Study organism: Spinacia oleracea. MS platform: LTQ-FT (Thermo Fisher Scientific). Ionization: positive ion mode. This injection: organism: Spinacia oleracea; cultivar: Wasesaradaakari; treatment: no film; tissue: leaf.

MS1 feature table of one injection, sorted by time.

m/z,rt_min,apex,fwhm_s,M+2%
622.275,39.64,1.6e4,108,-
394.890,39.64,1.2e4,28,-
460.702,39.64,1.0e4,18,-
470.358,39.64,8.3e3,59,-
747.506,39.67,7.7e3,34,-
691.086,39.70,2.1e4,17,-
614.300,39.70,1.9e4,17,-
789.809,39.70,1.5e4,20,-
552.868,39.70,1.5e4,19,-
286.311,39.70,1.3e4,12,-
921.439,39.70,1.2e4,26,-
502.610,39.70,1.1e4,19,-
425.288,39.70,1.1e4,19,-
308.001,39.73,1.7e4,9,-
309.998,39.73,1.6e4,14,-
425.283,39.73,1.0e4,30,-
1102.321,39.76,2.3e4,12,-
1469.428,39.76,1.7e4,12,-
1126.602,39.79,2.3e4,13,-
236.184,39.79,2.2e4,10,-
691.066,39.79,2.1e4,26,-
614.283,39.79,2.1e4,22,-
552.856,39.79,1.8e4,19,-
502.599,39.79,1.4e4,24,-
1035.644,39.79,1.4e4,10,-
394.900,39.79,1.4e4,6,-
425.277,39.79,1.2e4,13,-
460.716,39.79,1.2e4,23,-
368.575,39.79,8.7e3,8,-
378.030,39.79,7.4e3,43,-
789.785,39.81,1.7e4,24,-
995.612,39.81,1.6e4,10,-
1105.686,39.81,1.3e4,19,-
1382.089,39.81,1.3e4,58,-
921.413,39.81,1.3e4,22,-
789.807,39.84,1.5e4,8,-
394.908,39.84,1.1e4,21,-
810.388,39.87,1.4e4,115,-
381.036,39.92,1.2e4,68,-
691.046,39.95,2.2e4,15,-
502.579,39.95,1.3e4,11,-
394.887,39.95,1.2e4,13,-
541.616,39.95,8.4e3,36,-
789.756,39.99,1.6e4,15,-
552.837,39.99,1.5e4,15,-
425.263,39.99,1.0e4,9,-
552.828,39.99,7.7e3,18,-
350.117,40.02,2.5e4,18,-
493.338,40.02,2.4e4,10,-
1263.667,40.02,1.6e4,12,-
677.374,40.02,1.3e4,10,-
1137.609,40.02,1.2e4,12,-
1326.804,40.02,9.8e3,8,-
614.251,40.02,9.2e3,21,-
475.328,40.02,8.9e3,10,-
1004.503,40.02,7.5e3,10,-
309.998,40.05,1.9e4,43,-
308.001,40.05,1.8e4,12,-
440.278,40.09,2.0e4,10,-
394.899,40.09,1.2e4,8,-
460.716,40.09,1.1e4,18,-
425.277,40.09,1.1e4,21,-
368.573,40.09,8.1e3,14,-
236.184,40.12,2.4e4,37,-
541.282,40.15,2.5e4,44,-
551.426,40.15,7.3e3,27,-
452.278,40.15,7.2e3,8,-
614.297,40.19,1.5e4,10,-
552.868,40.19,1.2e4,14,-
394.908,40.19,1.0e4,12,-
502.609,40.19,1.0e4,12,-
1105.708,40.19,9.7e3,20,-
509.288,40.22,9.2e3,25,-
394.903,40.22,8.9e3,10,-
541.617,40.25,9.3e3,31,-
343.267,40.28,7.2e3,21,-
691.068,40.31,1.8e4,21,-
614.285,40.31,1.7e4,12,-
789.755,40.38,1.1e4,17,-
551.854,40.38,9.8e3,19,-
805.081,40.38,7.6e3,19,-
394.891,40.41,1.2e4,27,-
782.562,40.41,1.1e4,87,-
449.267,40.41,8.3e3,15,-
439.358,40.44,2.7e4,29,-
502.579,40.44,7.7e3,25,-
378.030,40.47,8.0e3,9,-
308.001,40.50,1.9e4,19,94
691.021,40.50,1.6e4,14,-
552.822,40.50,1.2e4,14,-
502.569,40.50,9.6e3,27,-
552.849,40.52,1.8e4,77,-
1086.570,40.52,8.9e3,14,-
552.859,40.55,1.3e4,26,-
1159.663,40.58,2.3e4,14,-
1382.064,40.58,1.2e4,42,-
1049.062,40.58,1.2e4,12,-
460.700,40.58,9.1e3,18,-
614.275,40.61,2.1e4,40,-
378.030,40.61,7.4e3,36,-
614.267,40.64,1.8e4,29,-
350.117,40.67,2.1e4,7,-
992.610,40.67,9.3e3,11,-
691.077,40.73,1.8e4,15,-
614.296,40.73,1.7e4,17,-
449.267,40.73,1.4e4,43,-
864.433,40.73,1.1e4,11,-
425.289,40.73,8.2e3,11,-
537.304,40.73,8.0e3,13,-
705.408,40.73,7.7e3,9,-
1123.599,40.76,2.9e4,11,30
353.269,40.76,2.7e4,9,-
308.001,40.76,1.9e4,11,-
1046.667,40.76,1.8e4,8,-
1029.639,40.76,1.6e4,8,-
394.894,40.79,1.4e4,29,-
425.269,40.79,1.2e4,46,-
1067.574,40.79,1.0e4,11,-
921.390,40.79,9.6e3,27,-
691.051,40.82,1.8e4,41,-
789.769,40.82,1.6e4,44,-
502.587,40.82,1.1e4,46,-
541.282,40.86,2.7e4,45,-
812.416,40.86,1.1e4,16,-
350.117,40.89,2.2e4,21,-
812.421,40.89,1.2e4,27,-
502.598,40.89,9.4e3,12,-
470.358,40.89,7.5e3,84,-
493.338,40.95,2.7e4,12,-
691.037,40.95,1.6e4,14,-
614.256,40.95,1.4e4,10,-
1263.667,40.95,1.4e4,14,-
637.381,40.95,1.3e4,14,-
552.833,40.95,1.3e4,16,-
789.754,40.95,1.2e4,12,-
1382.036,40.95,1.1e4,8,-
1105.644,40.95,1.0e4,8,-
502.577,40.95,9.3e3,10,-
394.883,40.95,8.3e3,27,-
1004.502,40.95,7.8e3,10,-
655.373,40.99,1.1e4,10,-
677.373,40.99,1.1e4,14,-
1137.611,40.99,1.1e4,10,-
921.371,40.99,8.4e3,14,-
368.560,40.99,7.4e3,25,-
786.494,41.02,1.3e4,44,-
552.826,41.05,9.1e3,19,-
551.854,41.12,1.2e4,27,-
381.036,41.12,1.1e4,31,-
382.030,41.12,8.2e3,67,-
744.556,41.15,2.9e4,255,-
782.562,41.15,1.2e4,119,-
326.378,41.15,9.1e3,9,-
541.617,41.15,8.4e3,23,-
681.407,41.21,2.0e4,11,-
425.275,41.21,8.8e3,11,-
698.434,41.21,7.4e3,11,-
614.278,41.24,1.7e4,39,-
502.590,41.27,1.0e4,14,-
1067.575,41.31,2.6e4,16,-
890.356,41.31,1.4e4,14,101
712.053,41.31,8.4e3,12,-
585.376,41.34,3.0e4,12,-
691.047,41.34,2.5e4,26,-
614.265,41.34,2.4e4,26,-
1051.623,41.34,2.2e4,14,-
691.037,41.34,1.9e4,10,-
546.365,41.34,1.7e4,10,-
599.392,41.34,1.7e4,12,-
614.257,41.34,1.6e4,16,-
552.834,41.34,1.4e4,10,-
553.279,41.34,1.3e4,18,-
1105.647,41.34,1.3e4,44,-
378.030,41.34,9.6e3,23,-
394.896,41.34,9.5e3,43,-
394.877,41.34,9.5e3,10,-
552.822,41.34,8.3e3,10,-
537.305,41.37,2.3e4,16,-
309.998,41.37,2.2e4,52,-
789.757,41.37,1.9e4,12,-
502.583,41.37,1.6e4,12,-
460.703,41.37,1.5e4,10,-
425.262,41.37,1.4e4,32,-
368.561,41.37,1.1e4,12,-
542.282,41.37,9.5e3,12,-
1258.874,41.37,8.6e3,16,-
791.957,41.37,7.5e3,6,-
236.184,41.41,2.6e4,27,-
1382.075,41.41,1.2e4,22,-
712.387,41.41,7.5e3,16,-
691.061,41.44,2.0e4,37,-
1105.676,41.44,1.2e4,35,-
921.404,41.44,1.1e4,29,-
425.272,41.44,9.0e3,49,-
1104.708,41.44,8.3e3,114,-
541.614,41.44,7.9e3,12,-
368.570,41.44,7.4e3,33,-
552.863,41.47,9.6e3,14,-
541.282,41.51,2.8e4,20,-
378.030,41.51,7.3e3,14,-
595.289,41.57,1.1e4,15,-
350.117,41.64,2.2e4,29,-
309.998,41.64,1.6e4,11,-
552.854,41.67,1.8e4,30,-
745.559,41.67,1.6e4,148,-
394.900,41.67,1.2e4,63,-
552.837,41.69,2.1e4,31,-
599.411,41.69,2.1e4,13,-
731.608,41.69,1.3e4,342,-
541.617,41.69,1.2e4,30,-
394.888,41.69,1.2e4,36,-
921.380,41.69,1.1e4,18,-
460.696,41.69,1.0e4,15,-
583.401,41.72,2.2e4,13,-
691.065,41.75,2.2e4,16,-
614.282,41.75,2.1e4,11,-
789.783,41.75,1.5e4,35,-
502.598,41.75,1.3e4,22,-
394.902,41.75,1.1e4,9,-
921.412,41.78,1.1e4,28,-
315.093,41.78,1.1e4,11,-
502.582,41.84,9.7e3,51,-
309.998,41.88,1.9e4,24,-
308.001,41.88,1.9e4,22,-
460.706,41.91,8.2e3,39,-
382.030,41.91,7.6e3,76,-
698.434,41.94,1.8e4,17,-
691.073,41.97,1.3e4,13,-
425.278,41.97,7.4e3,8,-
614.293,42.00,1.1e4,11,-
460.715,42.00,9.0e3,19,-
394.902,42.00,8.0e3,9,-
921.429,42.00,7.4e3,11,-
308.001,42.04,2.0e4,29,-
789.745,42.04,1.3e4,13,-
1382.017,42.04,1.0e4,13,-
425.253,42.04,9.7e3,13,-
502.573,42.04,9.4e3,28,-
236.184,42.07,2.3e4,24,-
552.828,42.07,1.2e4,15,-
309.998,42.16,1.8e4,19,-
789.766,42.16,1.4e4,60,-
425.268,42.16,1.0e4,38,-
502.589,42.16,1.0e4,28,-
1382.050,42.19,1.0e4,25,-
1128.619,42.19,9.6e3,13,-
789.747,42.29,1.3e4,33,-
350.117,42.32,2.4e4,55,-
378.030,42.32,7.5e3,51,-
504.310,42.35,1.3e4,15,-
614.284,42.38,8.6e3,19,-
541.282,42.42,3.1e4,53,-
236.184,42.42,2.4e4,31,-
381.036,42.42,1.2e4,79,-
614.262,42.45,1.7e4,20,-
691.044,42.45,1.7e4,31,-
425.263,42.45,1.1e4,29,-
368.561,42.45,8.2e3,16,-
311.995,42.45,7.2e3,30,-
460.699,42.48,1.0e4,16,-
1105.650,42.48,9.8e3,25,-
551.854,42.51,1.2e4,182,-
502.594,42.51,9.0e3,14,-
696.470,42.55,8.1e3,34,-
614.246,42.58,1.7e4,12,-
425.252,42.58,9.4e3,10,-
460.689,42.58,8.7e3,10,-
308.001,42.61,1.9e4,47,-
614.274,42.61,1.6e4,26,-
394.893,42.61,1.1e4,15,-
502.588,42.61,1.0e4,11,-
921.401,42.61,8.7e3,22,-
460.706,42.64,1.1e4,34,-
1382.069,42.64,1.0e4,17,-
1105.671,42.64,9.8e3,17,-
309.998,42.70,2.0e4,49,-
614.294,42.73,1.8e4,12,-
394.906,42.73,1.2e4,9,-
502.606,42.73,1.1e4,11,-
460.723,42.73,9.9e3,7,-
425.283,42.73,9.9e3,9,-
691.075,42.76,1.9e4,11,-
789.797,42.76,1.5e4,12,-
921.426,42.76,9.4e3,7,-
1037.061,42.79,1.4e4,16,-
1360.870,42.79,1.3e4,11,-
1062.569,42.79,1.1e4,16,28
381.036,42.79,1.0e4,122,-
378.030,42.79,7.3e3,51,-
541.615,42.82,8.0e3,34,-
614.285,42.85,2.1e4,18,-
552.858,42.85,1.8e4,16,-
936.561,42.85,1.7e4,14,-
502.599,42.85,1.4e4,16,-
921.414,42.85,1.4e4,14,-
482.325,42.85,1.1e4,16,-
691.065,42.88,2.2e4,14,-
789.782,42.88,1.7e4,28,-
394.898,42.88,1.6e4,20,-
425.276,42.88,1.5e4,11,-
460.716,42.88,1.4e4,14,-
368.572,42.88,1.0e4,28,-
236.184,42.94,2.4e4,49,-
614.268,42.94,1.7e4,11,-
552.840,42.94,1.1e4,16,-
460.707,42.94,9.0e3,13,-
394.893,42.94,8.5e3,13,-
552.848,42.97,1.5e4,23,-
502.591,42.97,1.0e4,27,-
691.099,43.00,1.3e4,11,-
614.314,43.00,1.3e4,18,-
483.273,43.03,2.5e4,34,-
425.271,43.03,1.0e4,33,-
465.262,43.06,7.4e3,28,-
502.609,43.09,1.1e4,19,-
691.080,43.12,1.9e4,10,-
614.295,43.12,1.8e4,9,-
394.907,43.12,1.0e4,23,-
460.724,43.12,9.5e3,14,-
1002.608,43.12,8.2e3,16,-
368.577,43.12,7.5e3,41,-
1128.619,43.15,2.8e4,17,28
691.040,43.15,2.0e4,17,-
480.309,43.15,1.5e4,16,-
425.263,43.15,1.2e4,14,-
1105.650,43.15,9.8e3,35,-
368.562,43.15,9.4e3,21,-
1070.083,43.15,7.6e3,14,-
691.064,43.17,1.8e4,18,-
311.995,43.17,7.5e3,31,-
614.274,43.20,1.7e4,7,-
1039.678,43.20,1.5e4,12,-
789.784,43.20,1.4e4,21,-
1105.682,43.20,1.0e4,23,-
425.270,43.20,9.4e3,14,-
308.001,43.32,2.2e4,25,-
309.998,43.35,1.8e4,21,-
552.857,43.38,1.4e4,35,-
394.901,43.38,1.1e4,39,-
460.716,43.38,1.0e4,51,-
425.276,43.38,1.0e4,15,-
541.282,43.44,2.9e4,70,-
863.567,43.44,1.0e4,75,-
695.467,43.54,1.7e4,255,-
691.060,43.57,1.2e4,10,-
541.616,43.61,1.1e4,45,-
425.280,43.61,1.0e4,36,-
1105.677,43.61,9.4e3,22,-
773.591,43.61,7.2e3,143,-
812.419,43.64,9.1e3,34,-
502.605,43.77,8.7e3,24,-
236.184,43.81,2.4e4,18,-
308.001,43.84,2.1e4,30,-
541.282,43.87,2.6e4,18,-
394.905,43.87,9.4e3,16,-
350.117,43.94,2.2e4,16,-
691.096,43.94,1.6e4,12,-
789.821,43.94,1.3e4,12,-
614.301,43.94,1.2e4,10,-
502.621,43.94,9.8e3,10,-
425.296,43.94,9.1e3,6,-
236.184,43.97,2.1e4,14,-
517.338,43.97,1.0e4,12,-
614.276,44.01,9.8e3,10,-
378.030,44.04,7.4e3,44,-
614.293,44.07,1.7e4,38,-
691.079,44.07,1.6e4,20,-
552.865,44.07,1.6e4,36,-
789.801,44.07,1.4e4,32,-
502.610,44.07,1.1e4,48,-
921.429,44.07,1.0e4,60,-
1193.858,44.07,7.5e3,16,-
394.910,44.10,1.2e4,38,-
425.286,44.10,1.0e4,48,-
728.561,44.10,8.0e3,117,-
309.998,44.14,1.8e4,34,-
350.117,44.17,2.3e4,42,-
812.420,44.17,9.2e3,48,-
614.281,44.20,1.2e4,12,-
1167.189,44.20,9.6e3,52,-
394.914,44.27,8.5e3,10,-
460.734,44.27,7.3e3,16,-
236.184,44.30,2.4e4,26,-
691.098,44.30,1.3e4,14,-
1105.748,44.30,8.9e3,20,-
717.563,44.30,8.8e3,72,-
541.282,44.34,2.5e4,18,-
614.319,44.34,1.3e4,14,-
449.267,44.34,9.6e3,18,-
1428.102,44.37,9.8e3,48,-
368.583,44.37,8.7e3,36,-
614.298,44.40,1.7e4,10,-
552.871,44.40,1.5e4,50,-
1167.692,44.40,9.7e3,76,-
714.531,44.44,1.8e4,78,-
308.001,44.47,2.0e4,24,106
614.279,44.50,1.5e4,16,-
552.852,44.50,1.4e4,14,-
1322.831,44.50,1.2e4,62,-
1105.673,44.50,9.6e3,14,-
